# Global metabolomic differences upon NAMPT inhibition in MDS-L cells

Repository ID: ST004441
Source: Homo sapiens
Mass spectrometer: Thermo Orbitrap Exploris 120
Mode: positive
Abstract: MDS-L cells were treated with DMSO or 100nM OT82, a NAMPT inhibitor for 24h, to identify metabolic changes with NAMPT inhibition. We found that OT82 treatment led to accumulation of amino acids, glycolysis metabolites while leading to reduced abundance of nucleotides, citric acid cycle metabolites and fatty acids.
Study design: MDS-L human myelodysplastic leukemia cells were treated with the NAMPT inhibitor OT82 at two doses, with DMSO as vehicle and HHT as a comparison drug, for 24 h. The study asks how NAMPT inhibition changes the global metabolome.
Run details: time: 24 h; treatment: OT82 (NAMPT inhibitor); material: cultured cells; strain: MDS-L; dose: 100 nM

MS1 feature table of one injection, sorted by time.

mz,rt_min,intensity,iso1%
816.845,0.63,1.6e5,-
530.850,0.63,1.4e5,-
884.832,0.63,1.2e5,-
467.102,0.63,1.1e5,-
584.862,0.63,1.0e5,-
166.047,0.63,9.5e4,-
600.284,0.63,2.5e5,-
516.873,0.63,1.6e5,-
394.874,0.63,1.3e5,-
582.273,0.64,3.9e5,-
663.856,0.64,2.9e5,-
263.146,0.64,2.4e5,-
164.008,0.64,1.9e5,-
147.162,0.64,1.7e5,-
122.925,0.64,1.4e5,-
160.181,0.64,1.2e5,-
122.058,0.64,1.2e5,-
185.990,0.64,2.1e5,-
207.972,0.64,2.0e5,-
246.868,0.65,4.6e5,-
350.832,0.65,4.4e5,-
296.025,0.65,3.5e5,-
274.043,0.65,3.2e5,-
468.746,0.65,3.0e5,-
660.662,0.65,2.5e5,-
72.081,0.65,2.4e5,-
516.656,0.66,4.6e5,-
524.708,0.66,4.6e5,-
514.659,0.66,4.2e5,-
328.802,0.66,3.3e5,-
522.711,0.66,2.9e5,-
640.625,0.66,2.3e5,-
584.663,0.66,2.0e5,-
478.702,0.66,1.4e5,-
614.602,0.66,5.0e5,-
554.646,0.66,4.2e5,-
676.554,0.66,4.1e5,-
212.839,0.66,4.0e5,-
574.614,0.66,3.7e5,-
222.029,0.66,3.2e5,-
